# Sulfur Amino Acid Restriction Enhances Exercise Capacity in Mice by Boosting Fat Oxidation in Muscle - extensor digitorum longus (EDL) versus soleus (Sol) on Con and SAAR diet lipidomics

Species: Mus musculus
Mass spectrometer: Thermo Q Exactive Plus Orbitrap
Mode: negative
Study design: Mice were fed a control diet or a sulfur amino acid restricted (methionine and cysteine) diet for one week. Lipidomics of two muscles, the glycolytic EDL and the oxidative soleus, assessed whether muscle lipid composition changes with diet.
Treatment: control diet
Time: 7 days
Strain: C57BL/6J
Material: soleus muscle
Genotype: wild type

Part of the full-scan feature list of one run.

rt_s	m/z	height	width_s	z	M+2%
570	655.421	4.0e6	8	1	12
570	451.379	2.1e6	13	1	-
570	691.398	2.1e6	8	1	43
570	718.417	1.5e6	8	1	-
570	237.165	1.3e6	10	1	-
572	299.202	5.6e8	10	1	2
572	381.205	1.6e7	10	1	3
572	599.411	6.6e6	8	1	12
572	241.217	5.9e6	11	1	-
572	395.189	2.8e6	10	1	8
572	460.043	2.1e6	10	1	101
572	421.226	2.0e6	31	-	-
572	724.275	1.9e6	8	1	64
572	607.377	1.6e6	7	1	-
572	935.499	1.4e6	6	1	16
573	311.202	3.0e7	10	1	3
573	621.393	2.2e7	8	1	11
573	357.160	2.6e6	8	1	31
573	384.179	2.3e6	8	1	-
573	943.583	1.8e6	8	1	25
574	633.392	2.8e6	10	1	-
576	395.353	2.7e6	10	1	-
577	425.363	1.8e6	10	1	-
577	487.327	1.3e6	17	1	-
580	635.408	7.4e6	8	1	-
580	613.426	2.9e6	7	1	-
581	627.442	8.0e6	8	1	11
581	371.176	1.5e6	11	1	38
583	313.217	3.6e8	20	1	3
583	649.424	1.6e7	8	1	12
583	395.220	1.2e7	20	1	4
583	409.205	2.1e6	21	1	-
583	474.059	1.5e6	20	-	-
584	643.494	1.8e6	7	1	11
584	476.055	1.6e6	17	1	28
585	297.244	1.6e7	10	1	2
585	541.426	1.4e6	7	1	-
587	227.202	6.8e7	10	1	1
587	309.205	1.8e6	7	1	-
588	464.314	1.4e6	10	1	-
591	255.233	6.3e6	14	1	-
594	637.424	5.2e6	11	1	10
594	277.217	3.4e6	11	1	-
594	325.217	3.1e6	22	1	-
594	615.442	1.6e6	11	1	13
595	313.390	1.4e6	7	1	-
599	739.657	1.8e7	8	1	12
599	742.631	1.8e7	8	1	12
599	715.613	1.5e7	10	1	35
599	303.224	3.7e6	22	-	-
599	625.424	3.0e6	14	1	9
599	839.619	2.9e6	12	1	-
599	981.859	2.5e6	10	1	22
599	603.442	1.9e6	11	1	10
602	299.259	5.6e6	10	1	-
604	301.217	1.5e8	22	1	-
604	383.220	5.5e6	24	1	4
605	759.626	6.3e7	12	1	14
605	735.582	3.7e7	12	1	35
605	253.217	2.0e7	12	1	1
605	859.587	6.6e6	14	1	22
606	762.600	4.4e7	14	1	14
606	745.610	1.3e6	14	1	15
612	269.249	1.3e6	36	1	-
612	372.291	1.2e6	10	1	-
619	423.385	9.6e6	10	1	4
619	453.395	1.9e6	10	1	6
620	241.217	2.4e7	10	1	1
626	327.233	2.9e7	10	1	3
629	279.233	5.4e7	8	1	2
629	361.236	1.3e6	10	1	-
634	437.400	1.4e6	11	1	-
636	381.229	1.9e7	10	1	5
636	441.250	1.3e7	10	1	5
636	417.205	4.7e6	8	1	38
636	763.465	1.5e6	8	1	31
637	395.244	1.6e6	15	1	-
639	685.470	5.8e6	11	1	16
639	267.233	1.8e6	17	1	-
639	449.254	1.5e6	11	1	-
644	283.264	7.6e6	14	1	2
646	303.233	1.4e8	14	1	2
646	329.249	5.7e6	8	1	3
646	629.456	2.1e6	10	1	10
647	385.236	6.9e6	14	1	3
647	661.541	2.6e6	7	1	12
648	417.322	4.3e6	7	1	4
650	581.455	2.3e6	8	1	12
650	464.074	1.2e6	10	1	85
651	559.473	4.4e6	8	1	10
651	613.541	2.4e6	10	1	-
652	221.889	2.0e6	11	-	-
654	255.233	1.2e9	10	1	1
654	511.473	2.0e7	8	1	7
654	337.236	1.8e7	14	1	2
654	416.074	1.3e7	11	1	93
654	955.844	7.2e6	11	1	25
654	533.455	5.6e6	11	1	-
654	311.168	3.9e6	8	1	8
654	325.184	3.7e6	8	1	5
654	305.248	3.5e6	10	1	-
654	421.226	3.3e6	10	1	-
654	265.148	2.6e6	8	1	-
654	339.200	2.3e6	10	1	-
654	297.153	1.8e6	10	1	-
654	440.155	1.3e6	10	1	52
654	355.158	1.2e6	8	1	-
655	420.068	3.9e6	11	1	13
655	615.458	2.0e6	11	1	-
655	219.891	1.8e6	11	-	-
655	419.239	1.6e6	14	1	-
657	255.103	1.0e7	15	-	-
658	945.573	1.4e6	8	1	-
661	896.566	1.7e6	15	1	20
662	297.280	6.2e6	14	1	2
662	329.249	1.5e6	8	-	-
662	859.587	1.3e6	10	1	20
664	267.233	2.6e6	8	1	-
666	341.270	1.5e6	8	1	-
671	281.249	1.2e8	10	1	2
671	363.252	3.2e6	10	1	-
673	317.249	4.0e6	28	-	-
676	400.322	2.5e6	8	1	4
679	495.442	1.4e6	10	1	-
680	465.431	6.6e6	11	1	6
682	331.265	2.8e6	10	1	3
682	358.312	1.9e6	10	1	-
683	865.503	1.5e6	10	1	16
689	269.249	8.4e7	8	1	2
689	351.252	2.2e6	8	1	-
693	307.264	1.7e6	13	1	-
704	345.280	1.4e6	14	1	-
709	654.303	1.2e6	11	1	6
710	295.264	1.6e6	13	1	-
713	455.248	2.7e7	11	1	10
713	491.224	3.2e6	10	1	40
714	819.518	1.6e6	13	1	17
716	924.597	1.3e6	8	1	19
717	325.311	5.7e6	17	1	3
720	219.891	1.7e6	15	-	-
720	565.243	1.5e6	6	1	64
720	402.301	1.3e6	8	1	-
721	529.266	1.3e7	10	1	15
721	447.106	2.9e6	15	-	-
721	284.110	2.2e6	11	-	-
721	963.906	1.9e6	12	1	31
721	221.889	1.5e6	15	-	-
723	589.517	1.4e7	12	1	8
723	383.190	2.4e6	10	-	-
723	740.660	2.0e6	17	-	-
723	447.271	1.9e6	17	1	-
723	369.301	1.8e6	8	1	-
723	309.174	1.8e6	8	-	-
723	293.177	1.8e6	14	-	-
723	945.574	1.7e6	8	1	15
723	895.770	1.6e6	11	1	-
724	283.264	2.0e9	10	1	2
724	567.536	1.3e8	8	1	9
724	365.267	2.3e7	14	1	3
724	311.169	1.6e7	8	1	5
724	325.184	1.6e7	8	1	5
724	983.875	1.1e7	11	1	23
724	339.200	1.1e7	8	1	5
724	297.153	7.8e6	8	1	8
724	421.226	7.4e6	11	1	-
724	265.148	7.0e6	11	1	-
724	313.217	1.5e6	11	-	-
724	461.144	1.3e6	12	1	-
724	299.201	1.3e6	11	-	-
725	671.521	3.4e6	12	1	13
725	497.079	3.1e6	8	1	57
725	284.118	2.0e6	14	1	-
727	654.302	5.1e6	10	1	6
728	444.106	1.4e7	15	1	88
728	822.529	1.8e6	15	1	16
730	448.099	3.6e6	15	-	-
730	715.613	2.2e6	8	1	-
731	695.631	1.4e6	10	1	12
735	309.280	4.8e6	8	1	-
735	339.327	4.8e6	18	1	4
737	311.296	9.5e6	8	1	2
737	745.503	3.3e6	10	1	14
738	715.600	6.1e6	11	1	22
739	718.575	5.9e6	11	1	12
739	691.556	5.0e6	10	1	34
741	373.313	2.5e6	13	1	-
741	537.489	1.6e6	10	1	-
745	507.478	5.1e6	11	1	6
745	654.303	4.9e6	10	1	5
748	386.343	6.1e6	8	1	4
748	759.570	2.9e6	13	1	11
749	820.514	1.3e6	10	1	-
756	762.530	3.7e6	11	1	12
756	860.545	1.9e6	13	-	-
756	721.503	1.2e6	10	1	10
758	297.280	2.1e7	10	1	2
758	747.566	2.4e6	10	1	11
759	672.293	3.5e6	10	1	5
759	915.599	2.2e6	10	1	20
762	744.590	1.5e6	15	1	-
763	777.577	4.6e6	10	1	13
763	741.616	1.9e6	21	-	-
766	747.519	2.3e7	10	1	12
770	861.550	5.7e6	10	-	-
772	909.549	9.6e6	11	1	20
772	457.369	2.0e6	8	1	5
773	836.545	3.0e7	11	1	-
773	885.550	2.1e7	11	1	22
773	762.601	1.4e7	53	1	-
773	859.588	2.7e6	49	1	-
774	788.545	1.0e7	15	1	14
777	812.545	3.0e6	11	1	15
779	459.327	1.4e6	15	1	-
780	627.500	1.2e6	10	1	-
781	834.529	2.1e7	14	1	-
781	810.529	2.0e6	12	1	-
783	734.310	3.6e6	10	1	6
784	844.550	1.7e6	11	1	-
786	726.637	1.2e7	11	1	11
786	773.533	3.2e6	11	1	13
786	823.624	2.2e6	19	1	-
787	761.582	7.6e7	10	1	10
787	723.663	2.4e7	10	1	13
787	699.618	9.9e6	10	1	33
787	367.358	5.8e6	15	1	4
787	932.601	2.0e6	8	1	21
787	821.533	1.6e6	8	1	-
787	625.427	1.4e6	11	1	11
787	687.542	1.3e6	11	1	10
788	862.560	4.3e7	14	1	-
788	818.534	5.1e6	10	1	19
788	734.477	2.5e6	11	1	-
790	832.549	5.4e6	10	1	-
790	826.537	1.6e6	10	1	16
791	672.293	1.2e7	10	1	5
791	784.492	3.6e6	14	1	14
792	311.296	1.4e8	10	1	2
792	743.631	8.3e7	11	1	13
792	746.605	3.9e7	12	1	13
792	719.587	3.0e7	11	1	35
792	814.560	1.6e7	18	1	15
792	843.592	8.0e6	14	1	22
792	995.912	7.0e6	7	1	25
792	393.299	2.0e6	10	1	-
792	729.616	1.8e6	24	1	19
792	623.599	1.7e6	8	1	13
792	797.603	1.6e6	22	1	14
797	764.545	3.1e7	10	1	12
797	848.545	4.5e6	11	1	-
799	579.536	1.6e6	11	1	10
801	936.575	6.0e6	8	1	18
801	337.311	1.7e6	10	1	-
802	760.492	1.9e7	11	1	13
802	838.561	1.4e7	10	1	-
802	912.575	7.0e6	10	1	20
802	850.560	6.3e6	8	1	22
802	802.561	1.9e6	10	1	15
804	381.374	4.9e6	11	1	4
804	712.493	1.7e6	12	1	12
804	968.578	1.3e6	14	1	-
805	549.525	6.8e6	10	1	7
805	970.578	2.5e6	11	1	17
805	736.493	1.6e6	11	1	-
806	888.576	1.1e8	10	1	17
806	864.533	1.4e6	11	1	38
809	840.576	1.7e7	12	1	15
809	764.604	2.4e6	33	1	-
812	682.334	2.8e6	11	1	5
812	788.545	1.8e6	17	1	-
815	790.560	6.1e7	13	1	13
816	735.582	1.2e7	100	1	35
816	876.576	3.8e6	10	1	15
816	834.507	2.5e6	8	1	14
816	872.563	1.8e6	11	1	-
816	686.309	1.3e6	10	1	39
817	700.325	5.6e7	10	1	5
817	775.597	1.6e6	8	1	12
817	409.311	1.3e6	10	1	-
819	810.507	3.3e6	10	1	17
819	666.239	1.3e6	8	1	37
820	690.284	1.7e7	10	1	5
820	762.601	1.6e7	13	1	-
820	742.632	3.2e6	15	-	-
820	868.511	2.6e6	8	1	16
822	786.508	1.1e8	12	1	-
823	778.562	2.4e6	7	1	11
823	914.591	2.4e6	7	1	20
824	672.273	4.6e6	8	1	6
824	325.311	4.3e6	8	1	3
824	282.280	3.0e6	10	1	-
824	946.579	2.0e6	18	1	-
826	840.533	1.7e6	7	1	35
826	577.447	1.3e6	10	1	-
827	738.508	6.4e6	14	1	12
829	864.576	2.3e8	14	1	16
829	688.493	3.7e6	10	1	10
830	836.524	1.1e7	12	1	17
830	774.508	6.6e6	12	1	-
830	850.561	2.0e6	15	1	-
830	865.392	1.2e6	17	-	-
831	816.576	6.2e7	12	1	14
831	662.328	1.9e6	10	1	-
833	840.577	4.1e7	11	1	-
834	409.311	1.7e7	8	1	5
834	686.310	1.6e6	10	1	-
835	680.318	3.5e6	10	1	-
837	788.523	1.8e7	6	1	-
837	745.610	5.8e6	12	-	-
837	936.552	5.5e6	7	1	51
837	489.376	4.0e6	6	1	-
837	729.615	3.6e6	12	1	13
837	732.497	1.4e6	7	1	-
837	720.497	1.3e6	7	1	-
837	425.364	1.3e6	7	1	-
838	854.571	3.7e7	7	1	17
838	812.523	3.6e7	6	1	14
838	746.607	9.9e6	15	1	14
838	790.538	9.3e6	6	1	-
838	719.587	8.8e6	7	1	35
838	744.498	6.6e6	7	1	21
838	830.570	4.1e6	6	1	13
838	715.614	3.5e6	10	1	38
838	421.226	3.3e6	11	1	-
838	902.592	1.9e6	7	1	23
838	699.619	1.7e6	8	1	39
838	806.571	1.7e6	6	1	-
838	742.539	1.5e6	7	1	-
840	890.591	4.0e7	10	1	-
840	735.582	1.7e7	10	1	37
840	834.529	2.1e6	8	1	-
840	745.530	1.7e6	6	-	-
840	726.638	1.6e6	15	1	28
840	804.578	1.5e6	10	1	-
841	762.508	3.2e8	12	1	13
842	842.591	2.5e7	17	1	18
842	774.636	2.6e6	11	1	-
844	867.594	1.7e7	12	-	-
844	916.606	4.1e6	11	1	20
844	515.410	1.3e6	11	1	-
845	771.661	4.1e6	12	1	15
845	859.587	2.3e6	26	1	22
846	700.324	1.3e8	10	1	6
846	714.508	1.3e7	17	1	10
846	789.612	1.2e7	10	1	13
846	312.291	2.3e6	10	1	-
846	640.303	1.6e6	10	1	-
846	844.512	1.6e6	14	1	14
846	516.288	1.6e6	10	1	-
846	703.299	1.5e6	10	1	16
846	676.279	1.4e6	8	1	26
848	738.508	1.4e7	10	1	-
848	720.497	1.6e6	8	1	-
848	686.310	1.5e6	10	1	-
849	770.513	1.2e7	10	1	13
849	452.094	5.6e6	11	1	63
849	682.334	3.9e6	10	1	6
852	792.576	6.8e7	10	1	13
853	409.405	4.6e6	12	1	5
853	621.583	1.4e6	10	1	10
853	523.310	1.2e6	11	1	10
855	788.524	1.8e8	11	1	14
855	870.527	1.7e6	10	1	14
856	848.581	2.6e7	10	1	-
856	759.626	2.3e7	48	1	14
856	878.591	8.3e6	10	1	15
856	739.657	5.8e6	50	1	13
858	339.327	3.0e7	8	1	3
858	740.524	1.3e7	12	1	11
858	830.591	2.0e6	12	1	14
859	765.527	1.0e7	11	-	-
859	824.580	3.3e6	10	1	-
859	800.581	2.5e6	10	1	-
859	854.592	1.4e6	10	1	27
860	838.539	4.1e6	10	1	17
860	590.286	1.3e6	10	1	-
862	850.595	9.7e6	18	1	-
862	591.572	4.0e6	10	1	9
863	772.529	1.6e6	10	1	-
864	818.592	1.4e8	11	1	14
866	900.594	2.6e6	11	1	14
866	794.547	1.9e6	10	1	31
866	690.509	1.7e6	10	1	14
867	517.426	1.9e7	7	1	7
867	874.596	2.0e6	11	1	-
867	814.333	1.5e6	40	1	-
869	814.539	3.5e6	12	1	13
869	423.421	3.2e6	14	1	6
870	776.523	2.1e7	10	1	13
870	876.610	1.3e6	11	1	13
873	746.513	3.0e8	10	1	13
873	325.184	4.5e6	7	1	5
873	828.515	2.9e6	10	1	16
873	742.633	2.6e6	12	-	-
873	752.523	1.7e6	10	1	15
874	718.315	2.2e8	10	1	6
874	694.271	3.2e7	8	1	32
874	312.291	5.0e6	10	1	-
874	311.169	4.8e6	7	1	5
874	421.226	4.7e6	10	1	4
874	721.289	4.1e6	7	1	-
